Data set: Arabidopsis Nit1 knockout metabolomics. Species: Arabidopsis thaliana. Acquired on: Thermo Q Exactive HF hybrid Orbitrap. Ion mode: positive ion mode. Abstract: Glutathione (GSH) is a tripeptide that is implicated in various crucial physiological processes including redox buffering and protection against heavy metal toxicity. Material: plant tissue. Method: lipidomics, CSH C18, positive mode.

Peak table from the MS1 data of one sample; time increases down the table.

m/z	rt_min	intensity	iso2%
585.5017	6.63	1.2e6	7
580.5463	6.63	1.1e6	-
578.6611	6.63	5.5e5	-
160.0231	6.64	6.2e5	-
624.5573	6.65	7.6e5	-
629.5129	6.65	5.6e5	-
214.1481	6.65	3.8e5	-
216.9232	6.66	3.3e5	-
788.6100	6.67	5.5e5	-
226.9517	6.67	4.3e5	-
339.3054	6.67	4.0e5	-
748.6161	6.67	3.5e5	-
812.6938	6.68	4.0e6	16
766.6535	6.68	1.7e6	-
191.1070	6.68	1.5e6	-
805.5909	6.68	1.2e6	-
151.0757	6.68	5.6e5	-
407.3678	6.68	5.5e5	-
667.5463	6.68	5.1e5	-
475.4312	6.68	5.0e5	-
847.5751	6.68	4.7e5	52
367.2679	6.68	4.5e5	-
205.1228	6.68	4.4e5	-
531.4208	6.68	4.1e5	-
1029.7026	6.68	4.1e5	-
271.2425	6.68	3.7e5	-
489.3741	6.68	3.7e5	-
557.4364	6.68	3.5e5	-
395.3679	6.68	3.3e5	-
767.6306	6.69	2.0e6	17
811.6734	6.69	9.5e5	-
599.4832	6.69	6.0e5	-
214.1022	6.70	1.5e6	-
892.6863	6.71	4.1e6	19
480.5147	6.71	1.4e6	-
1022.7441	6.71	4.1e5	77
214.0312	6.71	3.5e5	-
1030.7062	6.71	3.4e5	-
131.1628	6.72	1.6e6	-
708.6516	6.72	1.1e6	16
816.6488	6.72	8.9e5	-
575.5162	6.72	5.7e5	-
812.6192	6.73	2.3e6	20
419.3526	6.73	2.0e6	-
236.1680	6.73	1.9e6	-
531.4781	6.73	1.7e6	-
569.4355	6.73	1.6e6	-
478.3902	6.73	1.3e6	-
137.1235	6.73	8.0e5	-
350.2549	6.73	6.9e5	-
903.5652	6.73	6.7e5	14
553.4611	6.73	6.6e5	-
165.1277	6.73	6.5e5	-
692.5988	6.73	5.8e5	-
137.1269	6.73	5.3e5	-
693.5653	6.73	4.9e5	-
149.0599	6.73	4.7e5	-
209.0812	6.74	6.9e5	-
492.4421	6.74	6.5e5	-
366.2645	6.75	1.7e6	-
882.6446	6.75	4.7e5	-
211.1684	6.75	4.3e5	-
380.2801	6.75	4.1e5	-
907.5960	6.76	2.7e6	20
891.5411	6.77	2.1e6	-
551.5039	6.77	1.3e6	-
934.6578	6.77	4.6e5	-
889.7468	6.77	4.0e5	-
959.6634	6.77	3.3e5	-
586.5416	6.77	1.7e6	7
410.7785	6.77	6.3e5	-
591.4969	6.78	2.7e6	9
324.2175	6.79	3.6e6	-
436.3427	6.79	1.1e6	-
144.1750	6.79	4.6e5	-
960.6677	6.79	3.3e5	-
924.6302	6.80	5.5e5	35
491.4466	6.80	1.6e6	-
141.0006	6.81	3.6e6	-
308.2078	6.82	3.7e5	-
214.0335	6.82	3.6e5	-
513.4288	6.83	3.5e5	-
688.6102	6.83	8.1e5	-
869.6819	6.83	6.2e5	-
693.5652	6.84	2.5e6	11
313.2741	6.84	5.3e5	-
640.5889	6.85	1.3e6	-
552.4332	6.85	9.0e5	-
577.5194	6.85	6.6e5	-
633.4865	6.85	6.4e5	-
339.2900	6.85	6.1e5	-
653.5730	6.85	3.7e5	-
749.6242	6.85	3.6e5	-
1023.7094	6.85	3.6e5	-
214.0709	6.85	3.4e5	-
872.6375	6.87	2.4e6	17
258.0980	6.87	6.8e5	-
784.6610	6.87	4.8e5	-
191.1070	6.87	4.5e5	-
916.6025	6.87	4.3e5	-
